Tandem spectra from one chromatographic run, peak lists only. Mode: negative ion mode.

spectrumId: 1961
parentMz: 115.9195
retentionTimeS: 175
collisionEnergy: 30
moz: [115.9198, 99.9245, 89.0132]
height: [999, 168, 663]

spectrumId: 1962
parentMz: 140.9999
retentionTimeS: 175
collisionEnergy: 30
moz: [110.3370, 93.4255, 71.8204]
height: [995, 906, 999]

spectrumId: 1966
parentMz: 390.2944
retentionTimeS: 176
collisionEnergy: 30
moz: [220.9442, 215.9411, 215.9158, 118.9995, 102.0645, 96.9221]
height: [290, 999, 494, 225, 230, 200]

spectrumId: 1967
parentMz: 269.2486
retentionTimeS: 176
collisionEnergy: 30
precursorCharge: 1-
moz: [269.3173, 269.2487, 269.2162]
height: [7, 999, 39]

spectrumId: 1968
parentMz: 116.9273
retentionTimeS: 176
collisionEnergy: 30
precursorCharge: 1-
moz: [116.9272, 99.9246, 90.0084]
height: [999, 228, 20]

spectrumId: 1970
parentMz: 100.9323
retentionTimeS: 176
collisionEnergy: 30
moz: [100.9324, 99.9246]
height: [999, 616]

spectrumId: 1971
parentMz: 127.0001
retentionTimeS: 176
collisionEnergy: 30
moz: [88.0272, 79.0829]
height: [809, 999]

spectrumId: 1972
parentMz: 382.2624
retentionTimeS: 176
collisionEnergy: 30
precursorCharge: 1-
moz: [269.5034, 218.0058, 215.6620, 210.1700, 134.1402, 100.2726]
height: [205, 204, 999, 175, 195, 207]

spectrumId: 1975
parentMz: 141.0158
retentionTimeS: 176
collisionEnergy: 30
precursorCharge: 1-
moz: [141.0189, 75.6024]
height: [999, 524]

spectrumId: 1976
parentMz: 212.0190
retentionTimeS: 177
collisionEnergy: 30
moz: [156.0114, 148.1122, 146.0965, 141.0004, 136.0427, 92.0493]
height: [196, 999, 416, 301, 216, 280]

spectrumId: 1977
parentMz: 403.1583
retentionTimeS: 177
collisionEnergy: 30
moz: [382.5895, 380.5032, 274.0805, 213.8669, 154.3010, 85.4761, 76.2981]
height: [123, 122, 124, 999, 117, 120, 120]

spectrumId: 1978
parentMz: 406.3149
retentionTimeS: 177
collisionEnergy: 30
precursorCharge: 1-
moz: [318.1600, 306.9890, 142.0490, 112.8544, 88.8668]
height: [999, 958, 929, 893, 908]

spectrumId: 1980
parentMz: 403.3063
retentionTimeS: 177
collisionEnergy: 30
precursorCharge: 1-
moz: [304.2399, 215.0723, 214.0413, 112.7038, 97.4743]
height: [142, 128, 999, 100, 115]

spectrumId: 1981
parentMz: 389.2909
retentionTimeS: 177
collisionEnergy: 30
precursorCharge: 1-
moz: [267.5000, 217.5927, 217.5708, 120.3911, 100.6791]
height: [301, 327, 999, 298, 344]

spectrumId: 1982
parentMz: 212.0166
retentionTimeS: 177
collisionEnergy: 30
moz: [156.0114, 148.1121, 146.0965, 141.0003, 136.0425, 92.0493]
height: [219, 999, 442, 333, 242, 289]

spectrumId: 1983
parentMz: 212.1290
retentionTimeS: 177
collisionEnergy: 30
moz: [156.0115, 148.1122, 146.0965, 141.0004, 136.0426, 92.0493]
height: [178, 999, 448, 301, 238, 314]

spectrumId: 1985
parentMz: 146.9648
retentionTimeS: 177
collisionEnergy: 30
moz: [147.2325]
height: [999]

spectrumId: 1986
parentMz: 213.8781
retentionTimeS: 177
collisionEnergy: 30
moz: [158.0068, 150.1189, 148.1124, 146.0965, 142.9960, 138.0380, 92.0494]
height: [195, 114, 999, 490, 283, 172, 325]

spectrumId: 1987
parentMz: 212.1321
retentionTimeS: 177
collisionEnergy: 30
moz: [212.1348, 156.0113, 148.1121, 146.0965, 141.0005, 136.0427, 92.0493]
height: [65, 177, 999, 429, 298, 228, 291]

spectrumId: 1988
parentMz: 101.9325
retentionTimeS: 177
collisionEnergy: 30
moz: [101.9325, 100.9246]
height: [999, 855]

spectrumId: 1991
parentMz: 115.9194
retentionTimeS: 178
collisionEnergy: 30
moz: [115.9195, 99.9248, 89.0133]
height: [999, 178, 513]

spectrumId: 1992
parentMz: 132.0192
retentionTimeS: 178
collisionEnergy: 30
moz: [91.0290, 77.0133, 70.9801]
height: [497, 999, 219]

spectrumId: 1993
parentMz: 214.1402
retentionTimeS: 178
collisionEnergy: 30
moz: [158.0067, 150.1187, 148.1123, 146.0965, 142.9960, 138.0381, 92.0494]
height: [179, 119, 999, 455, 269, 199, 313]

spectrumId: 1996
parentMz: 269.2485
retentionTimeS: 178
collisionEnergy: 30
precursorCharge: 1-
moz: [269.2485, 187.0096]
height: [999, 10]

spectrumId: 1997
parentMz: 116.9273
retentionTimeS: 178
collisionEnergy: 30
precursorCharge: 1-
moz: [116.9272, 99.9246, 90.0083]
height: [999, 247, 21]

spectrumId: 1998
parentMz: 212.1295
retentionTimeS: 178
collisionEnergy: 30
moz: [156.0116, 148.1122, 146.0965, 141.0004, 136.0428, 92.0493]
height: [206, 999, 463, 264, 229, 281]

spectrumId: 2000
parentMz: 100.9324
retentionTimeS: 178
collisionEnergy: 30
moz: [100.9323, 99.9246]
height: [999, 645]

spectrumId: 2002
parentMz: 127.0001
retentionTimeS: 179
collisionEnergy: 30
moz: [99.7658, 98.5686]
height: [921, 999]

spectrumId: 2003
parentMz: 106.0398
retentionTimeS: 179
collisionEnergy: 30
moz: [106.0399, 78.0452]
height: [999, 24]

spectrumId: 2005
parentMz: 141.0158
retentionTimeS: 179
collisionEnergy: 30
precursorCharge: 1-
moz: [141.0197, 138.0071, 94.1287]
height: [999, 506, 411]

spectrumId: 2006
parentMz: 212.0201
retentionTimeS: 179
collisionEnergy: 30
moz: [156.0116, 148.1122, 146.0966, 141.0007, 136.0426, 134.0271, 92.0493]
height: [214, 999, 491, 313, 223, 57, 315]

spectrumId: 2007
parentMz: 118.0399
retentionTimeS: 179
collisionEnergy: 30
moz: [118.0398, 108.0410, 100.9247, 91.0289]
height: [999, 76, 331, 441]

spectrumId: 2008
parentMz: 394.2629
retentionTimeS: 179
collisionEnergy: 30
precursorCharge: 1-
moz: [273.2737, 194.8011, 95.9802, 83.0226]
height: [999, 825, 807, 746]

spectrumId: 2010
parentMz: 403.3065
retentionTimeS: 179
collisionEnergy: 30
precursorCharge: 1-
moz: [403.3100, 214.0404, 193.4793, 170.8110, 158.4513, 141.2672, 133.7957, 96.5196, 83.6444, 83.1577]
height: [191, 999, 116, 102, 120, 110, 93, 99, 106, 98]

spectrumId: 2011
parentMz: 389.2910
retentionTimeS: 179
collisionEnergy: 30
moz: [224.9328, 224.8538, 92.9572, 90.9796]
height: [999, 624, 591, 661]

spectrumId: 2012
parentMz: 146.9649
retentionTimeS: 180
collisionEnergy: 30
moz: [83.3766, 79.7325]
height: [751, 999]

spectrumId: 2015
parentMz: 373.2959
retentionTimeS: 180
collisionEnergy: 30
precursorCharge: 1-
moz: [331.2679, 309.2177, 244.0914, 217.9479, 178.1874, 141.0153, 127.0004]
height: [999, 124, 130, 197, 109, 150, 236]

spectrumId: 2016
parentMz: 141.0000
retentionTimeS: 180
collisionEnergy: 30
moz: [119.7769]
height: [999]

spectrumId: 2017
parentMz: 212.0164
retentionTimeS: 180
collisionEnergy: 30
moz: [156.0114, 148.1121, 146.0965, 141.0004, 136.0425, 92.0493]
height: [192, 999, 472, 340, 226, 318]

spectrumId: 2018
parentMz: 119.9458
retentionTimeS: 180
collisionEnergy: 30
moz: [100.1954, 73.6137]
height: [943, 999]

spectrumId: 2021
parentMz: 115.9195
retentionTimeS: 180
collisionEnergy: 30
moz: [115.9194, 99.9247, 89.0133]
height: [999, 119, 571]

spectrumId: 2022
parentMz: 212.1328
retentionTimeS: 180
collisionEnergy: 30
moz: [156.0117, 148.1122, 146.0965, 141.0005, 136.0425, 92.0493]
height: [195, 999, 423, 280, 217, 265]

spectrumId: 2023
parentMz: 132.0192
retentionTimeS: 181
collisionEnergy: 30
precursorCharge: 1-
moz: [92.8840, 91.0291, 87.9535, 77.0133]
height: [222, 999, 246, 470]

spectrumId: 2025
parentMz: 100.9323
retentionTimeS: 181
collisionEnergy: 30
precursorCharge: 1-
moz: [100.9323, 75.0500]
height: [999, 9]

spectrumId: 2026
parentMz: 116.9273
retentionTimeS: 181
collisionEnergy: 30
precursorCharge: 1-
moz: [116.9271, 99.9246, 90.0085]
height: [999, 228, 21]

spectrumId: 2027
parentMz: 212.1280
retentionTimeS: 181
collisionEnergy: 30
moz: [156.0113, 148.1121, 146.0965, 141.0004, 136.0428, 134.0268, 92.0493]
height: [243, 999, 467, 305, 244, 57, 293]

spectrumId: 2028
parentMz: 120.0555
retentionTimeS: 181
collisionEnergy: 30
moz: [120.0555, 120.0278, 120.0189, 119.0473]
height: [999, 61, 199, 78]

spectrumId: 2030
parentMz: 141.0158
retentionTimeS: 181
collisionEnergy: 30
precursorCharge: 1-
moz: [141.0196, 95.8732, 94.0726]
height: [999, 227, 200]

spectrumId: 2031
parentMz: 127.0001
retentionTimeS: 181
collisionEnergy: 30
moz: [72.2196]
height: [999]

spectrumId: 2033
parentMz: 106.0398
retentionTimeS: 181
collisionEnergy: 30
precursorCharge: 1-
moz: [106.0399, 96.8443, 95.0492, 71.8584]
height: [999, 21, 21, 22]

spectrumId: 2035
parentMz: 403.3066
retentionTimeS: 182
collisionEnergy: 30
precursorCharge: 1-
moz: [403.3087, 213.9971, 213.9730, 116.9717]
height: [999, 398, 475, 170]

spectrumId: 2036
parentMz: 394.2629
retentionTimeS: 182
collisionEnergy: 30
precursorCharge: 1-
moz: [336.0857, 243.0421, 75.8875]
height: [899, 999, 769]

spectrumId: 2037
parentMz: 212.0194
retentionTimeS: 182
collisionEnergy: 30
moz: [156.0116, 148.1122, 146.0965, 141.0005, 136.0428, 134.0269, 92.0494]
height: [218, 999, 483, 283, 205, 59, 284]

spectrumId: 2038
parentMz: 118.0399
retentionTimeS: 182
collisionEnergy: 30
moz: [118.0397, 100.9247, 91.0289, 75.0885]
height: [999, 548, 595, 92]

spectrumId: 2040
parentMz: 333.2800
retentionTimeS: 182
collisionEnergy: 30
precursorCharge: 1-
moz: [333.2802, 315.2678]
height: [999, 8]

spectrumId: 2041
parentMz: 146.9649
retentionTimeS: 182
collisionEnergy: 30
moz: [92.0133]
height: [999]

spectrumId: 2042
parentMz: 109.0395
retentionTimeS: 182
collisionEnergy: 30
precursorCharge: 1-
moz: [109.0395, 82.0286]
height: [999, 182]

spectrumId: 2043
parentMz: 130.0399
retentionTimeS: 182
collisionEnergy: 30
moz: [130.0396, 126.4731, 89.0134, 83.0288]
height: [999, 97, 352, 124]

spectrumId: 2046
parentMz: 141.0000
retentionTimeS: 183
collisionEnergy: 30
moz: [114.0088, 83.0234, 73.9069]
height: [999, 785, 818]

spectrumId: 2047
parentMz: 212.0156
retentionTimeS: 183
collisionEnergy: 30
moz: [156.0115, 148.1122, 146.0966, 141.0004, 136.0426, 92.0493]
height: [198, 999, 443, 296, 219, 271]

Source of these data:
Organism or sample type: Homo sapiens
Mass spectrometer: Thermo Q Exactive HF hybrid Orbitrap
Mass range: lowmz
Time: 6 days
Genotype: HADHA mutant
Method: reversed phase C18, negative mode
Treatment: fatty acid supplementation
Material: iPSC-derived cardiomyocytes
Title: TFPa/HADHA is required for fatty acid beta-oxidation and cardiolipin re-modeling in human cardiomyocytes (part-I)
